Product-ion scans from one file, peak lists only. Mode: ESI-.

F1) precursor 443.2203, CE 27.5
top [70-100%] at m/z 350.210.
high [30-70%] at m/z 407.244.
mid [10-30%] at m/z 349.202.
low [0-10%] at m/z 392.220, 167.035, 351.214, 408.248.

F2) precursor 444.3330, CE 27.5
top [70-100%] at m/z 162.839.
high [30-70%] at m/z 206.055, 295.816, 135.860, 89.052, 134.831.

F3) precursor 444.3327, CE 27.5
top [70-100%] at m/z 162.839, 372.298.
high [30-70%] at m/z 179.821, 314.955, 337.671, 56.037.

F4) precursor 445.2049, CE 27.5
top [70-100%] at m/z 445.205.
high [30-70%] at m/z 99.926.
low [0-10%] at m/z 115.921, 207.947, 221.962, 100.934, 116.928, 427.193, 137.025, 361.241, 116.921, 439.158, 441.175, 407.709.

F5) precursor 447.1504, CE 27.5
top [70-100%] at m/z 124.017, 139.040, 161.045, 123.009.
high [30-70%] at m/z 71.014, 59.014, 101.024, 138.032, 85.029, 301.093.
mid [10-30%] at m/z 113.024, 73.029, 96.960, 109.030, 152.012, 89.024, 143.035.
low [0-10%] at m/z 125.025, 327.073, 205.072, 153.019, 193.050, 95.014, 87.009, 192.006, 83.014, 159.030, 108.022, 103.040, 115.040, 99.009, 131.036, 163.061, 181.050, 57.034, 151.040.

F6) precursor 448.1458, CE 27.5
top [70-100%] at m/z 61.988.
low [0-10%] at m/z 256.033, 285.036, 59.014, 228.038, 255.029, 413.181, 227.035, 71.014.

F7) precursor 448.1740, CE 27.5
top [70-100%] at m/z 61.988.
low [0-10%] at m/z 152.997, 78.959.

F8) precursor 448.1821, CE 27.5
top [70-100%] at m/z 61.988.
mid [10-30%] at m/z 125.024, 259.061, 269.045.
low [0-10%] at m/z 287.056, 153.019, 151.004, 109.029, 167.035.

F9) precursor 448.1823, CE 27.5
top [70-100%] at m/z 61.988.
low [0-10%] at m/z 301.032, 302.038, 177.019.

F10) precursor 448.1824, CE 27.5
top [70-100%] at m/z 61.988.
low [0-10%] at m/z 301.032.

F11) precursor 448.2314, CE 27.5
top [70-100%] at m/z 363.254.
high [30-70%] at m/z 333.243, 123.045.
mid [10-30%] at m/z 151.040, 318.220, 448.231.
low [0-10%] at m/z 317.212, 364.257, 137.024, 303.196, 61.988, 289.217, 165.055, 334.247, 152.047.

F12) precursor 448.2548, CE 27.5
top [70-100%] at m/z 61.988, 152.996.
high [30-70%] at m/z 78.959.
low [0-10%] at m/z 96.969, 301.031, 171.006.

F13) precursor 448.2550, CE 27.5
top [70-100%] at m/z 61.988.
low [0-10%] at m/z 152.996, 301.032.

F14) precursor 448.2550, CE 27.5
top [70-100%] at m/z 61.988.
mid [10-30%] at m/z 152.996.
low [0-10%] at m/z 78.959.

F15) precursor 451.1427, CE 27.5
top [70-100%] at m/z 116.929.
low [0-10%] at m/z 99.926.

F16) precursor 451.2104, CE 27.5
top [70-100%] at m/z 451.209.
high [30-70%] at m/z 59.014.
mid [10-30%] at m/z 415.233, 61.988, 109.030, 71.014, 426.031, 164.807.

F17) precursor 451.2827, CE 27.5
top [70-100%] at m/z 69.802.
high [30-70%] at m/z 69.805, 265.356, 54.794, 55.317, 113.213, 137.920, 57.373, 103.008, 245.496, 51.929.

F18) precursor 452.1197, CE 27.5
top [70-100%] at m/z 61.988.

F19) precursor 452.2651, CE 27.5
top [70-100%] at m/z 61.988.

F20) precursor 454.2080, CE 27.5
top [70-100%] at m/z 96.960.
low [0-10%] at m/z 59.014, 79.957, 98.956.

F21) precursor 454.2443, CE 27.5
top [70-100%] at m/z 61.988.

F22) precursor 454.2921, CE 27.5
top [70-100%] at m/z 61.988.

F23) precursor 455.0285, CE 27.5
top [70-100%] at m/z 116.929.
mid [10-30%] at m/z 115.921, 99.926.
low [0-10%] at m/z 100.934, 455.029, 117.929, 411.039, 369.029, 351.017.

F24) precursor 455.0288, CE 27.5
top [70-100%] at m/z 116.929.
low [0-10%] at m/z 115.921, 99.926, 455.028, 100.934, 184.918, 117.929.

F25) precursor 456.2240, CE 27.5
top [70-100%] at m/z 61.988.

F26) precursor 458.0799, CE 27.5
top [70-100%] at m/z 422.105.
high [30-70%] at m/z 164.836, 99.926.
mid [10-30%] at m/z 195.175, 420.073, 279.160, 251.165.
low [0-10%] at m/z 115.921, 423.108, 379.086, 394.111, 339.181, 59.014, 84.939, 118.900, 376.214, 137.996, 219.175, 116.928, 267.158, 100.934, 295.099, 149.918, 162.839, 109.029, 137.024, 127.870, 298.973, 297.170, 141.017, 193.161, 279.106, 294.953.

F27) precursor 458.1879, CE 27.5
top [70-100%] at m/z 61.988.
low [0-10%] at m/z 59.014.

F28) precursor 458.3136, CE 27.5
top [70-100%] at m/z 61.988.
mid [10-30%] at m/z 63.993, 336.232.
low [0-10%] at m/z 237.150, 163.014, 421.153, 222.165, 324.886, 149.021, 393.262, 156.988, 220.993, 50.979.

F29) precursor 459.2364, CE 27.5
top [70-100%] at m/z 320.199.
high [30-70%] at m/z 377.233.
mid [10-30%] at m/z 333.207, 319.191.
low [0-10%] at m/z 80.917, 362.210, 153.019, 423.103, 321.203, 289.218.

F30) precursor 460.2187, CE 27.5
top [70-100%] at m/z 61.988.
low [0-10%] at m/z 59.014.

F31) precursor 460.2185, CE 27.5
top [70-100%] at m/z 61.988.
low [0-10%] at m/z 59.014.

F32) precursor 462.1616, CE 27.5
top [70-100%] at m/z 61.988.

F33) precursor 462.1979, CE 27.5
top [70-100%] at m/z 61.988.

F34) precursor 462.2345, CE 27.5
top [70-100%] at m/z 61.988.

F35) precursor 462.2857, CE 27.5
top [70-100%] at m/z 69.256.
high [30-70%] at m/z 362.245, 98.219.
mid [10-30%] at m/z 143.260, 216.823, 93.360, 148.934, 146.436.

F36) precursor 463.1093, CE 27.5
top [70-100%] at m/z 463.105, 125.024.
high [30-70%] at m/z 151.004.
mid [10-30%] at m/z 71.014, 301.093, 124.017, 123.009, 139.040, 59.014, 161.046, 101.024, 169.014, 138.032, 113.025, 403.035.
low [0-10%] at m/z 107.014, 85.029, 83.014, 89.024, 57.034, 168.006, 73.029, 65.003, 265.003, 143.035, 95.013, 99.008, 119.035, 137.024, 385.025, 87.008, 317.031, 181.049.

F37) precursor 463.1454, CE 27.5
top [70-100%] at m/z 301.093, 71.014, 124.017, 123.009, 463.149, 139.040.
high [30-70%] at m/z 138.032, 59.014, 161.045, 101.024, 113.024, 85.030.
mid [10-30%] at m/z 89.024, 73.029, 125.025, 403.037, 143.035.
low [0-10%] at m/z 119.035, 83.014, 221.067, 95.014, 181.050, 265.003, 137.024, 57.034, 99.009, 87.009, 193.050, 55.019, 121.029, 179.057, 131.035, 169.014, 97.029, 168.006, 302.095.

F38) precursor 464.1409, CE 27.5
top [70-100%] at m/z 61.988.

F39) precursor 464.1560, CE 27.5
top [70-100%] at m/z 61.988.

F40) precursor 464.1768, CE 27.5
top [70-100%] at m/z 61.988.
mid [10-30%] at m/z 59.014.

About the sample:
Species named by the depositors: Ardisia japonica
MS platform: Q Exactive
Data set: Reference metabolome of Ardisia japonica, several tissues, redundant spectra removed
